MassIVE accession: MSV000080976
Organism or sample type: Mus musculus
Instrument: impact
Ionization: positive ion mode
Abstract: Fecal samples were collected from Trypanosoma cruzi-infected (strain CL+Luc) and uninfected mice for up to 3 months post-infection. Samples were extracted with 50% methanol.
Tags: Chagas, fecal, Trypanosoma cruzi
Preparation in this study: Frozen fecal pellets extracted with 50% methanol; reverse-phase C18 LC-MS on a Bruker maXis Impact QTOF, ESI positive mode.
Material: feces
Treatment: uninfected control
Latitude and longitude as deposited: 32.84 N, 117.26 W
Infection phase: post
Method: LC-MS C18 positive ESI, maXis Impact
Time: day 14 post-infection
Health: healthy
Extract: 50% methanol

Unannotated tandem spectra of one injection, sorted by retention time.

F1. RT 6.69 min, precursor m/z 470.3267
abundant: 427.2832
less abundant: 85.0336; 91.0582; 131.0909; 144.1054; 183.0680; 428.2867; 467.3092; 468.3157; 470.3246
low abundance: 93.0751; 109.1075; 117.0749; 119.0890; 121.1069; 129.0742; 133.0728; 133.1048; 135.1209; 145.1068; 147.1200; 149.1005; 159.1209; 171.1212; 189.1319; 205.1615; 411.2516; 445.2927

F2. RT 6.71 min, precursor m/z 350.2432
abundant: 335.1900
less abundant: 95.0912; 107.0894; 109.1040; 121.0320; 121.1043; 123.0477; 135.1232; 137.0596; 149.0643; 168.0992; 172.0647; 177.1092; 184.1136; 193.1205; 202.1260; 211.1314; 261.1075; 287.1201; 302.2207; 311.1931; 317.1837; 325.2216; 325.7227; 332.2353; 333.1864; 336.1928; 341.2392

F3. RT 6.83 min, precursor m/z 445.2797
abundant: 149.0992; 445.2786
less abundant: 133.1045; 147.1195; 173.0867; 189.1301; 201.0979; 409.2687; 409.7699; 410.2733; 425.3447
low abundance: 109.1070; 121.1070; 135.1208; 159.1219; 160.0610; 160.1219; 165.0950; 174.0950; 175.1160; 187.1523; 203.1165; 203.1442; 223.1314; 241.1949; 255.2099; 271.2066; 443.3526

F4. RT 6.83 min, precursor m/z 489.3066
abundant: 489.3054
less abundant: 453.2951; 487.3753
low abundance: 117.0914; 122.0309; 131.0756; 135.1202; 151.0820; 157.1060; 159.1222; 165.0967; 174.0966; 180.0801; 201.0970; 206.1236; 419.1848; 446.8599; 453.7996; 454.2911; 486.3217; 486.3639; 487.2898

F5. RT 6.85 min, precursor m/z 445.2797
abundant: 445.2798
less abundant: 149.1005; 174.0964; 181.0824; 189.1307; 201.0980; 230.1201; 409.2674; 409.7687; 425.3401
low abundance: 93.0737; 121.1051; 135.1201; 147.1198; 150.1019; 151.0787; 159.1217; 160.0620; 161.1364; 163.1515; 165.0930; 175.1501; 187.1498; 203.1142; 210.1063; 223.1317; 255.2132; 259.1398

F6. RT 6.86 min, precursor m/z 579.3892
abundant: 367.3369; 385.3474; 577.3564
less abundant: 109.1054; 141.0223; 147.1207; 159.0340; 161.1381; 187.1504; 203.1836; 241.1988; 255.2132; 259.2100; 368.3420; 386.3540; 577.8610
low abundance: 123.1206; 135.1212; 159.1204; 175.1512; 179.1839; 189.1662; 201.1660; 215.1806; 257.2292; 283.2432; 301.2576; 541.3478

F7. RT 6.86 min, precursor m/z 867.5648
abundant: 867.5660
low abundance: 131.0748; 132.0775; 795.5446; 796.5485

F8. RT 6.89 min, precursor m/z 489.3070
abundant: 489.3069
less abundant: 487.3735
low abundance: 135.1239; 145.1064; 147.0846; 159.1212; 161.1369; 317.1627; 400.2283; 419.1752; 433.2467; 437.1857; 453.7924

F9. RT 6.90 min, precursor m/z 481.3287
abundant: 481.3304
less abundant: 317.2466
low abundance: 86.1025; 93.0764; 95.0887; 104.1114; 123.1236; 124.0806; 125.0051; 151.0815; 161.1370; 165.0922; 181.0320; 184.0771; 187.0407; 189.1314; 236.0786; 293.2706; 294.2798; 315.2319; 318.2519; 351.1810; 355.2206; 425.3412; 479.2797; 479.3138

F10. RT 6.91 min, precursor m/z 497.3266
abundant: 497.3264
low abundance: 184.0769; 213.1675; 333.2462; 353.2065; 460.2892; 460.7940; 479.3080; 494.3500; 495.3093

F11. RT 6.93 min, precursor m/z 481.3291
abundant: 481.3293
low abundance: 86.1012; 104.1116; 124.0816; 125.0019; 149.1008; 165.0943; 177.0917; 177.1272; 181.0326; 184.0779; 187.0402; 201.1701; 224.0961; 278.2481; 293.2730; 308.3006; 317.2476; 318.2510; 355.2155; 463.3196; 478.2897; 479.3088

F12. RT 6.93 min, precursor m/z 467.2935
abundant: 467.2921
less abundant: 149.1011; 189.1303; 465.2960
low abundance: 351.1971; 371.2348; 411.3652; 427.2818; 438.2798

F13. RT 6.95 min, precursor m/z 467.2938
abundant: 467.2947
less abundant: 149.1002; 189.1287; 465.3009
low abundance: 109.1063; 123.1202; 147.1210; 150.1074; 155.0154; 191.1121; 230.1185; 389.2241; 427.2800; 465.2598

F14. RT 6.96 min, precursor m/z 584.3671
abundant: 584.3640
less abundant: 131.0734; 548.3558; 548.8553
low abundance: 89.0629; 103.0807; 117.0968; 133.0904; 141.0248; 175.1402; 181.0789; 194.1111; 201.0971; 213.1643; 230.1205; 259.1389; 288.1625; 356.2644; 369.3472; 493.2909; 519.3331; 537.3477; 549.3594; 549.8630; 581.3593; 581.4393; 582.3783; 582.4408

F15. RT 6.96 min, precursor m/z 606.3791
abundant: 606.3785
less abundant: 131.0748; 570.3687; 570.8718
low abundance: 103.0791; 107.0911; 136.9253; 142.9420; 149.1347; 154.9360; 172.9468; 190.9568; 199.0250; 201.0990; 217.0341; 230.1207; 259.1423; 337.2128; 364.7129; 427.3469; 521.2659; 539.2713; 558.2944; 571.3674; 571.8778; 587.3661; 603.3843; 604.3984

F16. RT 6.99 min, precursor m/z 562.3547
abundant: 562.3524
less abundant: 131.0733; 526.3426; 526.8459
low abundance: 89.0632; 103.0782; 117.0928; 133.0896; 135.1188; 141.0941; 159.1213; 201.0983; 217.2003; 230.1238; 247.1580; 253.2186; 259.1449; 353.2526; 367.3402; 385.2225; 391.2282; 403.2253; 491.3059; 527.3474; 527.8417; 559.3159; 559.3621; 560.3328

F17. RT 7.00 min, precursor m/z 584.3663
abundant: 584.3660
less abundant: 131.0751; 548.3545; 548.8584
low abundance: 103.0431; 103.0792; 117.0979; 133.0909; 141.0212; 161.1356; 175.1375; 230.1221; 259.1395; 269.1408; 327.1801; 345.1934; 355.2665; 369.3535; 370.3620; 371.2149; 499.3022; 517.3240; 519.3066; 549.3555; 549.7787; 549.8633; 551.3420; 581.3646

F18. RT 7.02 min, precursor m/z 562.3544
abundant: 562.3530
less abundant: 526.3436; 526.8425
low abundance: 89.0667; 103.0786; 117.0956; 121.1059; 131.0741; 133.0918; 147.1208; 161.1363; 201.0946; 230.1195; 235.2049; 257.2314; 259.1445; 337.2475; 353.2409; 355.2634; 367.3378; 385.2260; 429.2924; 491.3103; 509.3112; 526.2481; 527.3461; 559.3447

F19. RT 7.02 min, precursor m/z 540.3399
abundant: 540.3395
less abundant: 504.3275; 504.8299
low abundance: 103.0783; 117.0947; 131.0742; 194.1096; 201.0965; 230.1192; 242.2917; 259.1432; 327.1828; 505.3299; 511.3423; 537.3433; 538.3345; 538.4448

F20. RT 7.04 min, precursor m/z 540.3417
abundant: 540.3400
less abundant: 504.3301
low abundance: 99.0859; 117.0950; 131.0753; 175.1362; 194.1076; 201.1013; 230.1198; 242.2910; 289.1750; 385.2133; 418.0704; 503.3174; 504.8280; 505.3357; 511.3378; 537.3386; 538.3609; 538.4427

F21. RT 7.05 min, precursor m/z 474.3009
abundant: 474.3018
less abundant: 438.2909; 438.7945
low abundance: 131.0746; 133.1057; 135.1212; 139.0293; 149.0976; 152.0365; 159.1205; 165.0947; 174.0898; 175.1567; 181.0863; 194.1100; 201.0121; 201.0987; 205.1247; 230.1198; 290.1776; 331.2191; 438.2480; 438.7473; 439.2960; 471.3328; 472.1969; 472.3518

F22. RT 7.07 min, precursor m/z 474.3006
abundant: 474.2991
less abundant: 438.2923; 438.7916
low abundance: 95.0904; 109.1037; 121.1070; 131.0734; 133.1064; 135.1212; 139.0248; 149.1013; 160.0621; 161.1373; 165.0931; 177.1662; 181.0854; 194.1096; 201.0094; 201.0994; 210.1039; 223.1314; 230.1211; 259.1395; 288.1651; 439.2933

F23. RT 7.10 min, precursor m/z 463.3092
abundant: 151.0795
less abundant: 131.0737; 191.1107; 403.2376; 451.2800; 460.3372
low abundance: 95.0910; 133.1035; 135.1211; 165.0926; 177.0915; 385.2231; 433.2587; 461.2822

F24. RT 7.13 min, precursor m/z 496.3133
abundant: 496.3143
low abundance: 95.0910; 99.0861; 116.0749; 117.0966; 121.1049; 155.0144; 259.1398; 331.1745; 389.2106; 425.1801; 429.2985; 447.2537; 460.3026; 460.8047; 461.3147; 467.3097; 467.8181; 468.3167; 493.2905; 494.3359

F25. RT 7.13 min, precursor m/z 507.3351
abundant: 505.3229
less abundant: 145.0935; 477.3232; 504.3013; 507.3288
low abundance: 95.0899; 103.0417; 147.1188; 275.1755; 371.2093; 375.1990; 433.2438; 458.8528; 459.3156; 469.3092; 470.3126; 474.2950; 487.3118; 491.2945

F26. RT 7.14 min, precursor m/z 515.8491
abundant: 482.3145; 513.3210; 513.3629
less abundant: 87.0506; 117.0958; 313.2016; 375.1970; 445.2392; 482.8152; 489.3212; 514.2639; 514.3377

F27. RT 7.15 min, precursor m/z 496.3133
abundant: 496.3135
low abundance: 117.0618; 119.0916; 121.1042; 155.0155; 331.1716; 333.2481; 389.2173; 447.2527; 460.3020; 467.3091; 467.8151; 493.3074; 494.3481

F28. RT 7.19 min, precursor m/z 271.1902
abundant: 230.1640
less abundant: 95.0909; 105.0742; 147.1199; 212.1549; 221.1592; 239.1681; 248.1741
low abundance: 81.0743; 107.0894; 109.1069; 121.1058; 123.1206; 135.1176; 143.0414; 145.1036; 148.0894; 149.1013; 149.1353; 151.0769; 157.0589; 159.1194; 161.0524; 161.1366; 175.0673; 229.2003; 231.1624; 255.2159

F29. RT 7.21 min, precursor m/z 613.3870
abundant: 613.3867
less abundant: 131.0747; 577.3761; 577.8776
low abundance: 103.0801; 142.9435; 189.1141; 193.1143; 201.0966; 230.1209; 259.1407; 548.3519; 551.3419; 578.3810; 610.3567; 611.4090

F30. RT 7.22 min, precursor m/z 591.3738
abundant: 591.3730
less abundant: 131.0739; 555.3629; 555.8658
low abundance: 103.0802; 115.0791; 117.0961; 142.9417; 201.0984; 223.1303; 230.1211; 259.1396; 291.1611; 357.2535; 364.7232; 385.2177; 443.2690; 462.2641; 556.3685; 556.8708; 589.3489; 589.4068

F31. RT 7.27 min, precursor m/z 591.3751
abundant: 591.3748
low abundance: 109.1046; 115.0795; 117.0954; 131.0756; 151.0773; 151.1525; 157.1268; 175.1361; 186.1299; 191.1099; 201.0995; 371.2398; 405.2120; 429.2856; 555.3622; 555.8679; 556.3707; 562.3710; 562.8793; 563.3669; 589.3544; 589.4100

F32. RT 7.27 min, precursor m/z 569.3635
abundant: 569.3606
low abundance: 59.0542; 103.0450; 103.0781; 117.0954; 131.0750; 132.0795; 142.9427; 165.0942; 175.1374; 205.1196; 223.1264; 230.1164; 233.1790; 259.1396; 313.2013; 361.1895; 389.2528; 419.2266; 429.2780; 447.2929; 477.2711; 533.3512; 533.8508; 534.3552; 540.3580; 540.8683

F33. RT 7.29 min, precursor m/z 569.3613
abundant: 569.3594
low abundance: 87.0496; 99.0843; 100.0886; 103.0444; 117.0972; 119.0901; 131.0726; 142.9423; 165.0931; 175.1378; 177.1250; 233.1750; 313.2022; 361.1828; 419.2231; 429.2719; 477.2694; 533.3521; 533.8472; 534.3535; 535.3093; 540.3604; 540.8560; 567.3367

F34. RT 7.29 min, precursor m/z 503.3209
abundant: 503.3217
less abundant: 467.3120; 467.8124
low abundance: 121.1065; 122.0311; 131.0744; 230.1192; 259.1383; 389.2491; 458.3041; 468.3132; 487.3108; 500.3379; 500.3802; 501.2764; 501.3223; 501.3571

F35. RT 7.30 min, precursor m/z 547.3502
abundant: 547.3478
low abundance: 81.0380; 103.0432; 104.1120; 107.0886; 108.0891; 117.0958; 121.1055; 131.0757; 175.1352; 201.0998; 233.1784; 236.0749; 375.2073; 429.2794; 487.3239; 505.3224; 506.3272; 511.3356; 511.8389; 512.3407; 518.3359; 518.8394; 523.3334; 544.3741; 545.2747; 545.3499

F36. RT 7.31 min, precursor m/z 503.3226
abundant: 503.3210
less abundant: 467.3124; 467.8139
low abundance: 91.0592; 109.1051; 122.0311; 131.0761; 164.0439; 174.0960; 180.0743; 201.1015; 230.1219; 371.2412; 389.2533; 403.2331; 468.3146; 468.8206; 487.3073; 500.3577; 501.3491

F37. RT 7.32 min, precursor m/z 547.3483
abundant: 547.3485
low abundance: 95.0910; 99.0864; 103.0446; 117.0958; 131.0742; 157.1258; 175.1358; 184.0771; 216.1071; 233.1810; 255.1591; 313.1993; 375.2055; 433.2478; 491.2871; 505.3224; 506.3316; 511.3420; 511.8380; 512.3458; 518.3488; 518.8472; 519.3496; 523.3320; 541.3397; 544.3733; 545.3427

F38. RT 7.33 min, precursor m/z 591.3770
abundant: 591.3756
low abundance: 81.0747; 103.0448; 107.0888; 117.0950; 131.0733; 151.0790; 175.1387; 233.1783; 255.1641; 347.1686; 405.2173; 426.2704; 463.2544; 505.3260; 521.2926; 555.3648; 555.8663; 556.3598; 562.3701; 562.8794; 566.3151; 588.3898; 589.4061

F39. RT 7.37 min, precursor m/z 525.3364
abundant: 525.3354
low abundance: 117.0569; 117.0980; 133.1044; 142.9440; 175.1412; 184.0778; 331.1800; 389.2138; 455.3388; 487.3268; 489.3289; 489.8301; 496.3301; 496.8364; 497.3399; 523.2995

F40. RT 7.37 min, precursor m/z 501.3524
abundant: 501.3555
less abundant: 467.3133; 467.8102; 499.3820
low abundance: 131.0755; 181.0805; 194.1065; 201.1000; 468.3175; 477.3255; 499.2981

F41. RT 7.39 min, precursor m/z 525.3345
abundant: 525.3336
low abundance: 87.0486; 104.1102; 107.0914; 117.0607; 117.0961; 142.9410; 157.1071; 175.1392; 184.0770; 186.0227; 313.2035; 331.1675; 383.1878; 389.2192; 447.2607; 455.3412; 487.3044; 489.3258; 489.8332; 496.3298; 496.8296; 522.3077

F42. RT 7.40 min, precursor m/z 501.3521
abundant: 501.3550
less abundant: 467.3083; 467.8152; 499.3743
low abundance: 122.0336; 468.3142; 498.3652

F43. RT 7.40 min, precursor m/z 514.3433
abundant: 389.2165; 447.2548; 505.3054
less abundant: 95.0899; 117.0574; 117.0964; 133.1073; 145.0905; 331.1772; 511.3027; 511.8000; 512.3103

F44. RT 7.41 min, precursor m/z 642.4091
abundant: 642.4054
less abundant: 131.0741; 469.3651; 606.3955; 606.8994
low abundance: 81.0343; 83.0906; 103.0800; 117.0940; 132.0769; 151.0910; 165.0948; 166.0980; 199.0271; 230.1171; 259.1405; 277.2187; 279.2320; 327.1795; 429.3750; 470.3717; 539.2685; 557.2831; 607.4057; 639.3834; 640.4097

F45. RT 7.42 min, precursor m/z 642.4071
abundant: 642.4077
less abundant: 131.0741; 165.0939; 469.3665; 606.4003; 606.8993
low abundance: 81.0378; 103.0801; 117.0947; 159.1069; 175.1387; 201.1002; 213.9738; 230.1190; 371.2465; 429.3780; 470.3656; 539.2718; 541.2974; 603.4400; 607.3941; 607.4549; 607.8983; 639.3756; 639.4270

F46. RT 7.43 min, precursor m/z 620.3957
abundant: 620.3945
less abundant: 131.0745; 584.3845; 584.8879
low abundance: 103.0803; 117.0972; 121.1051; 175.1366; 201.1036; 230.1208; 279.2398; 345.1966; 353.2044; 371.2134; 385.2215; 584.3304; 585.3857; 585.8867; 616.8621; 617.3286; 617.3829; 617.4306; 618.4152

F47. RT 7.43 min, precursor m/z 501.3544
abundant: 501.3566
less abundant: 467.3141; 467.8143; 499.3687
low abundance: 87.0494; 122.0312; 166.0898; 208.1005; 468.3159; 499.3009

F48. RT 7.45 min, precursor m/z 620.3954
abundant: 620.3958
less abundant: 584.3851; 584.8880
low abundance: 89.0647; 103.0812; 117.0931; 131.0741; 132.0790; 175.1372; 195.1284; 230.1169; 247.1551; 259.1426; 327.1802; 353.2005; 371.2159; 540.0020; 585.3863; 585.8927; 617.3775; 617.4376; 618.3204; 618.4269

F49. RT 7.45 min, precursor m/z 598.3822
abundant: 598.3819
less abundant: 562.3711; 562.8719
low abundance: 95.0888; 103.0806; 118.0992; 131.0742; 142.9432; 165.1329; 175.1372; 201.0985; 385.2251; 462.2667; 563.3749; 563.8739; 596.3887

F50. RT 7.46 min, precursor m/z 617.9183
abundant: 131.0743; 584.3828; 584.8862
less abundant: 103.0794; 117.0967; 132.0776; 175.1385; 353.1958; 395.2529; 585.3821; 615.3824; 616.3936
low abundance: 87.0512; 371.2327; 614.3874; 616.3538

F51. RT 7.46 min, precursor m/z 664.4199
abundant: 664.4208
low abundance: 89.0661; 117.0963; 131.0742; 157.1044; 175.1377; 319.1356; 331.2134; 389.2520; 465.2673; 628.4099; 628.9058; 629.4174; 635.4175; 661.4161; 662.4164; 662.4735
